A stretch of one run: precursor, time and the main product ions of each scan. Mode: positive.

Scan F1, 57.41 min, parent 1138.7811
276.9076 : 82
311.3521 : 51
386.6803 : 86
440.2899 : 149
440.9855 : 54
532.9878 : 57
535.9772 : 312
536.6624 : 157
575.5720 : 61
576.7827 : 51
605.6855 : 358
652.6799 : 748
699.6687 : 51
719.5179 : 75
731.0574 : 51
748.0286 : 93
758.7560 : 80
780.9292 : 221
800.9706 : 92
819.2986 : 86
824.7756 : 203
842.1443 : 89
869.9158 : 72
922.4618 : 125
957.4365 : 83
959.1870 : 127
966.9226 : 49
968.2157 : 144
977.0641 : 310
1027.4531 : 240
1045.6956 : 100
1052.0367 : 227
1063.1160 : 440
1081.1023 : 58
1120.4330 : 67
1121.1763 : 999

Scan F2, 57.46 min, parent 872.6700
184.1962 : 157
246.1635 : 357
262.2281 : 73
492.8488 : 44
534.6755 : 31
561.7937 : 74
581.8177 : 39
590.4415 : 70
605.8979 : 57
617.8697 : 182
621.7799 : 35
636.6666 : 37
688.0027 : 999
689.7129 : 89
695.1523 : 40
731.9000 : 76
744.9167 : 42
754.7195 : 34
756.8160 : 32
759.0112 : 31
759.9011 : 98
760.8650 : 134
785.1119 : 31
786.8645 : 52
787.8752 : 454
812.9418 : 145
813.9084 : 90
814.9331 : 519
816.6299 : 35
817.8641 : 35
828.3488 : 52
838.0367 : 42
840.8597 : 72
845.1284 : 33
855.0051 : 529
855.9807 : 67

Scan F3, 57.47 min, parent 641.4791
354.6861 : 25
379.3896 : 23
445.4756 : 19
464.6821 : 20
497.5961 : 18
510.7713 : 63
524.7250 : 51
529.5649 : 70
557.8168 : 20
567.5218 : 218
568.7869 : 19
581.9791 : 36
582.8645 : 20
583.7748 : 41
584.9956 : 106
585.6492 : 999
595.8447 : 22
604.9202 : 30
605.9219 : 44
622.8242 : 494
623.7910 : 823
624.5890 : 141
625.6354 : 26

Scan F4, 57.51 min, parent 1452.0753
363.4210 : 114
364.3792 : 168
388.4435 : 19
390.4779 : 21
585.6656 : 135
639.0682 : 12
708.8336 : 30
718.7896 : 137
719.8972 : 15
720.9391 : 12
724.9514 : 16
726.6901 : 999
727.2957 : 61
728.0862 : 11
732.8575 : 46
734.0011 : 40
734.8472 : 141
748.8797 : 22
812.8704 : 50
814.0524 : 25
918.2496 : 21
949.0470 : 205
1434.4751 : 14

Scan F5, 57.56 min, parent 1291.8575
277.1396 : 110
342.2608 : 104
374.9340 : 109
432.8414 : 152
443.6597 : 213
481.2509 : 109
536.6490 : 119
600.0534 : 92
602.9309 : 249
615.3811 : 172
676.9257 : 325
681.9955 : 286
721.0450 : 412
765.2500 : 155
767.6807 : 236
768.9869 : 181
809.7096 : 133
838.0863 : 409
854.6620 : 219
896.1108 : 185
942.6942 : 178
948.2242 : 90
964.2852 : 142
967.4589 : 279
971.4275 : 156
1001.1455 : 999
1004.2871 : 428
1027.8134 : 217
1067.5620 : 156
1072.8164 : 115
1179.3651 : 280
1180.2189 : 259
1191.2502 : 363
1219.1355 : 334
1273.0542 : 374
1274.0786 : 109

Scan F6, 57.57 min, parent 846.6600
184.1703 : 759
185.0304 : 44
508.9422 : 10
522.8186 : 26
556.6956 : 13
562.6562 : 15
564.4180 : 15
582.3978 : 16
605.6979 : 11
659.9025 : 109
660.8452 : 163
661.8372 : 999
662.5173 : 30
663.6497 : 24
705.9579 : 15
745.7932 : 13
754.9458 : 10
761.8716 : 18
786.8115 : 14
787.8661 : 36
788.8596 : 28
828.1299 : 21
828.9167 : 253

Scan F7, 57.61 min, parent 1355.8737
568.8699 : 61
569.9869 : 63
570.8081 : 25
584.8876 : 17
585.7391 : 33
639.0615 : 41
719.0099 : 77
759.8691 : 25
760.8135 : 35
769.7655 : 29
770.9784 : 113
771.9387 : 167
772.9968 : 52
776.9341 : 24
786.0713 : 29
786.8794 : 751
787.8894 : 999
788.9419 : 255
789.8164 : 31
803.9956 : 17
815.1182 : 31
815.8224 : 18
829.5626 : 22
947.8109 : 23
991.3429 : 42
1047.1805 : 25
1065.2047 : 63
1153.2849 : 91
1185.4783 : 20
1193.7798 : 21
1243.4240 : 34
1252.1538 : 16
1280.3003 : 20
1296.8380 : 16
1307.4598 : 19
1338.4082 : 44

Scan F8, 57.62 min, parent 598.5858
204.2565 : 31
230.2764 : 53
247.3030 : 20
248.2684 : 53
251.1144 : 21
258.3158 : 21
282.3456 : 21
311.3471 : 42
363.0476 : 37
366.4302 : 34
408.8859 : 32
414.6842 : 19
436.8063 : 20
467.7381 : 137
476.6726 : 24
482.7836 : 38
496.8162 : 20
506.8867 : 17
509.9595 : 25
510.8119 : 20
524.7202 : 22
538.7957 : 60
540.7274 : 146
541.7319 : 132
542.5937 : 548
552.7968 : 31
553.8251 : 23
563.7653 : 24
564.7357 : 27
566.8915 : 19
579.7858 : 104
580.7684 : 999
581.7128 : 156

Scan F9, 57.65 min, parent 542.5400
95.0856 : 28
109.1014 : 15
110.1051 : 12
256.2631 : 69
257.2666 : 109
258.2702 : 40
266.2840 : 104
267.2874 : 148
268.2909 : 61
284.2946 : 138
285.2980 : 252
286.3010 : 130
302.3047 : 21
303.3086 : 58
304.3115 : 26
506.5192 : 67
522.5235 : 32
523.5258 : 59
524.5307 : 999

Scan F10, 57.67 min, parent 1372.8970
465.7870 : 19
478.4220 : 59
486.5616 : 35
585.8182 : 102
586.9355 : 23
718.0581 : 27
718.8807 : 234
719.9086 : 16
734.8416 : 17
735.9144 : 19
761.9656 : 27
762.9489 : 23
768.7972 : 34
770.0021 : 27
786.8499 : 421
787.8811 : 937
788.8893 : 999
789.8546 : 123
813.7974 : 15
814.9747 : 42
908.3163 : 16
912.3538 : 16
994.2910 : 31
1016.3746 : 17
1053.0630 : 22
1064.2087 : 22
1067.7844 : 37
1130.3912 : 44
1158.5787 : 15
1190.1426 : 20
1312.7194 : 44
1323.3905 : 33
1337.3131 : 22
1338.4817 : 16
1341.5935 : 31
1354.9884 : 92

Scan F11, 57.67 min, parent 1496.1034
365.7201 : 22
390.3706 : 181
391.3870 : 39
487.5014 : 29
489.6725 : 24
585.7727 : 29
603.7842 : 324
604.7941 : 433
613.0132 : 60
629.7294 : 999
630.7153 : 729
631.8052 : 23
642.8317 : 19
721.0120 : 36
721.8190 : 33
725.7337 : 38
726.7717 : 260
727.6742 : 253
735.1442 : 22
744.1143 : 22
744.8506 : 245
745.8514 : 322
752.8157 : 322
753.8473 : 356
762.9439 : 22
770.9308 : 479
771.7985 : 488
772.6783 : 26
775.7590 : 26
776.9691 : 38
993.0804 : 109
994.1250 : 204
1020.1919 : 19
1356.5178 : 21
1465.2295 : 29
1467.8199 : 25

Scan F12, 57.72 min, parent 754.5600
363.4135 : 138
364.4472 : 269
365.4270 : 189
366.3757 : 18
388.4215 : 24
389.4414 : 21
390.4261 : 580
391.4184 : 999
392.4060 : 495
393.4478 : 24
440.7410 : 12
613.8262 : 31
695.7329 : 39
711.7509 : 16
735.8784 : 31
736.7924 : 385
737.6741 : 13

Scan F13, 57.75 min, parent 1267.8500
266.7725 : 89
298.1095 : 112
483.3703 : 99
568.7430 : 149
606.6001 : 128
636.2191 : 103
645.1378 : 999
671.9971 : 114
691.6550 : 118
717.7209 : 113
729.3242 : 101
732.0628 : 265
736.2772 : 57
744.7921 : 304
774.7512 : 197
831.2141 : 109
832.8912 : 124
844.2811 : 76
956.8290 : 88
1000.7925 : 62
1008.0616 : 59
1022.9054 : 195
1034.7214 : 57
1038.7830 : 660
1057.8669 : 135
1079.1854 : 108
1085.0574 : 86
1107.0380 : 341
1137.5411 : 729
1160.5490 : 107
1174.4176 : 91
1175.9896 : 277
1236.4175 : 256
1249.7218 : 279
1257.9309 : 58
1263.6951 : 366

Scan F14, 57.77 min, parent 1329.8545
584.9348 : 27
586.3475 : 21
622.7506 : 13
680.7484 : 24
698.9281 : 13
718.9983 : 23
719.8102 : 15
721.1975 : 37
721.8671 : 56
726.6556 : 20
744.8937 : 701
745.8657 : 999
746.9744 : 199
760.9291 : 262
761.9393 : 217
762.7659 : 108
763.7183 : 26
765.4370 : 24
766.9492 : 16
774.9210 : 94
789.3634 : 14
808.9072 : 13
814.9486 : 14
840.9860 : 16
884.0365 : 17
1039.1096 : 498
1082.5134 : 12
1169.0494 : 12
1176.4154 : 13
1218.4808 : 20
1237.4834 : 16
1275.8654 : 27
1277.4905 : 20
1286.5251 : 16
1311.4346 : 14
1312.3618 : 55

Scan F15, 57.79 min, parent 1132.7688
228.2614 : 94
306.1019 : 138
339.8080 : 66
421.7343 : 158
425.8663 : 102
457.2224 : 76
522.5537 : 82
528.4561 : 84
529.5663 : 71
530.4714 : 99
545.7234 : 215
550.5239 : 86
566.6836 : 109
600.6840 : 86
628.9119 : 999
646.7688 : 740
664.8694 : 175
794.2338 : 128
806.7338 : 95
809.1079 : 191
823.8870 : 111
860.6284 : 138
862.9739 : 115
959.6411 : 119
962.2690 : 202
971.0846 : 321
994.3859 : 248
1020.3242 : 74
1021.3224 : 285
1047.4088 : 120
1055.9436 : 105
1058.2412 : 162
1060.2585 : 174
1083.8837 : 216
1088.0115 : 204
1115.0325 : 191

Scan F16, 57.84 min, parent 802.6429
184.1735 : 999
185.1562 : 184
186.2114 : 65
227.1082 : 17
311.3489 : 37
365.4501 : 24
413.5006 : 18
496.3491 : 20
498.5794 : 22
499.4328 : 240
500.4072 : 16
501.5652 : 54
505.5939 : 35
517.9626 : 20
520.9434 : 17
532.7199 : 15
536.6696 : 23
538.5518 : 15
561.7606 : 81
587.9183 : 17
603.7244 : 129
605.7521 : 35
617.8414 : 270
641.0584 : 22
654.7031 : 15
661.8107 : 450
690.9187 : 42
703.8212 : 23
723.8268 : 35
741.7318 : 158
743.7120 : 194
744.7794 : 916
745.7598 : 15
759.8599 : 21
784.8759 : 386
785.8423 : 67

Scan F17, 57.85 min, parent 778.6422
95.0854 : 27
109.1010 : 19
113.1368 : 14
120.0583 : 12
121.1013 : 19
122.9645 : 13
124.9995 : 19
133.1759 : 12
135.1163 : 18
140.1237 : 11
184.0730 : 999
185.0766 : 280
186.0773 : 257
187.0811 : 62
233.0889 : 14
265.2516 : 46
297.8942 : 12
301.7212 : 12
328.7587 : 11
413.3244 : 14
532.8416 : 14
739.9717 : 13
754.2301 : 12

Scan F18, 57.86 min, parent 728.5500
365.4371 : 678
366.4192 : 153
388.4280 : 71
389.4259 : 88
390.4491 : 256
391.4568 : 234
392.4276 : 70
586.9988 : 55
587.7784 : 999
588.5437 : 18
669.7817 : 12
709.7948 : 244
710.8030 : 186

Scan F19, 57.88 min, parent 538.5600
184.0730 : 11
239.2367 : 227
267.2679 : 197
272.2946 : 5
281.2947 : 28
282.2790 : 60
283.2820 : 26
299.3053 : 57
300.3079 : 28
323.3307 : 13
520.5516 : 11
538.5545 : 999

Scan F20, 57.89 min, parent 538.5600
239.9450 : 202
502.7324 : 36
505.2617 : 135
519.7582 : 165
520.7302 : 999
521.4344 : 491

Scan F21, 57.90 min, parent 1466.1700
718.9339 : 11
719.9072 : 41
720.8210 : 925
721.8069 : 999
722.8251 : 166
734.8433 : 114
735.8369 : 87
736.8397 : 25
744.8012 : 538
745.8234 : 680
746.8174 : 205
747.9083 : 16
758.8226 : 96
759.8431 : 161
760.8364 : 39
830.9783 : 14
903.9049 : 35
904.9824 : 56
905.9757 : 13
927.9576 : 63
928.9122 : 106
929.9840 : 25
1406.5577 : 72
1407.5322 : 41

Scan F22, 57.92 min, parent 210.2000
138.1562 : 999
153.1776 : 177
192.1835 : 12

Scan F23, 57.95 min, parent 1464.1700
718.8620 : 72
719.9602 : 117
720.8494 : 999
721.4738 : 32
732.9384 : 10
734.8647 : 118
744.2340 : 37
744.8580 : 733
745.8868 : 91
746.8041 : 37
758.9033 : 134
759.9240 : 11
760.8597 : 10
830.0153 : 14
904.0558 : 58
927.9081 : 112
929.0018 : 13
1404.5541 : 13
1405.5958 : 51

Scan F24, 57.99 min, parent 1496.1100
364.4392 : 160
390.4491 : 57
585.6643 : 29
603.6872 : 275
627.8080 : 77
628.7916 : 132
629.7712 : 999
631.0104 : 34
720.7970 : 430
721.8243 : 431
722.7869 : 86
726.7142 : 326
727.7191 : 26
734.8739 : 69
735.8524 : 87
744.8470 : 230
746.7754 : 32
748.9557 : 67
749.8307 : 36
752.7281 : 175
761.8978 : 26
768.7776 : 44
770.0011 : 138
770.7827 : 843
774.8196 : 250
775.8287 : 332
776.8870 : 49
788.9169 : 51
789.9495 : 102
904.9822 : 35
958.1000 : 40
959.1106 : 46
960.0114 : 30
992.2297 : 34
993.0867 : 127
1436.4646 : 38

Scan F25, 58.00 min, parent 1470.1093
364.3570 : 122
577.7467 : 30
585.7764 : 17
603.7340 : 999
604.8290 : 18
627.7383 : 13
629.7424 : 34
700.7023 : 12
718.8457 : 24
720.8672 : 30
721.8246 : 98
722.8491 : 74
723.8965 : 51
725.0502 : 16
726.7457 : 371
727.7670 : 30
735.9169 : 24
736.7789 : 27
742.9017 : 15
744.7160 : 661
745.8744 : 20
746.8706 : 32
747.9097 : 97
749.0309 : 57
749.8590 : 51
761.7323 : 11
770.8621 : 27
794.3132 : 20
795.0286 : 30
812.9563 : 24
905.9855 : 18
930.9556 : 19
931.8972 : 12
966.3595 : 28
967.0752 : 106
1409.9354 : 18

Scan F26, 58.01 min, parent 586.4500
296.3312 : 166
297.3342 : 220
298.3372 : 41
299.3167 : 61
300.3203 : 78
380.4240 : 39
381.4290 : 110
382.4308 : 40
395.4433 : 49
409.4608 : 57
418.2611 : 71
426.4298 : 98
427.4337 : 308
428.4382 : 96
440.4442 : 84
441.4492 : 221
442.4517 : 100
455.4641 : 86
469.4814 : 88
470.4845 : 39
473.3175 : 285
474.3205 : 999
483.4968 : 67
484.4977 : 36
497.5135 : 63
511.5279 : 58
512.5289 : 47
525.5430 : 72
529.3802 : 117
530.3833 : 844
539.5601 : 137
540.5598 : 50
551.5959 : 44
567.5909 : 248
568.6049 : 84
586.4449 : 491

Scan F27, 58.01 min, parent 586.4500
381.6511 : 23
409.7491 : 13
426.7215 : 22
427.6516 : 57
440.7531 : 15
441.6848 : 42
455.7455 : 20
469.6998 : 15
474.5540 : 61
483.7773 : 13
497.7504 : 13
511.8374 : 18
525.7646 : 23
529.6481 : 243
530.6369 : 999
531.9790 : 13
539.8015 : 23
549.8321 : 19
550.8090 : 12
567.8454 : 372
568.8077 : 222

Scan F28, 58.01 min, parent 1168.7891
379.4132 : 160
425.4403 : 140
484.6723 : 123
514.5370 : 104
548.8053 : 82
567.0192 : 140
584.9023 : 903
586.0355 : 391
586.9225 : 139
599.0986 : 78
605.7023 : 92
608.6276 : 103
609.5559 : 105
664.9578 : 167
682.8469 : 829
719.6225 : 124
724.9473 : 81
746.0393 : 146
768.5142 : 93
845.1877 : 999
851.0389 : 160
868.2183 : 216
966.9119 : 220
995.1146 : 181
1003.5404 : 105
1007.2368 : 752
1028.1697 : 132
1055.8951 : 300
1062.9734 : 175
1068.5818 : 307
1098.1567 : 81
1121.5292 : 209
1133.3893 : 132
1137.2289 : 77
1150.3982 : 157
1151.3782 : 323

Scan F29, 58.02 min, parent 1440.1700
718.8350 : 52
719.9673 : 89
720.8378 : 999
721.8201 : 104
722.8811 : 17
726.6647 : 12
734.0136 : 14
734.8463 : 165
735.8378 : 12
805.9299 : 10
844.8552 : 12
903.2416 : 18
903.9143 : 92
1381.6053 : 42

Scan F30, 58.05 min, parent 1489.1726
720.8568 : 147
734.9535 : 20
744.8383 : 999
745.8326 : 720
746.8176 : 659
747.7352 : 12
758.8145 : 157
759.9071 : 119
760.8331 : 73
770.8199 : 118
771.8088 : 18
784.9342 : 17
831.0538 : 14
868.8721 : 18
903.9541 : 11
927.8965 : 75
928.9324 : 65
929.9302 : 41
953.9181 : 15
1430.4691 : 27
1431.4940 : 46

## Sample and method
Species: Homo sapiens
Instrument: LTQ Orbitrap Velos
Method: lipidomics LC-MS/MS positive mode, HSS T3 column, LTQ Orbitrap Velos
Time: 48 h
Treatment: icMERS-CoV infection
Material: primary human airway epithelial cells
Data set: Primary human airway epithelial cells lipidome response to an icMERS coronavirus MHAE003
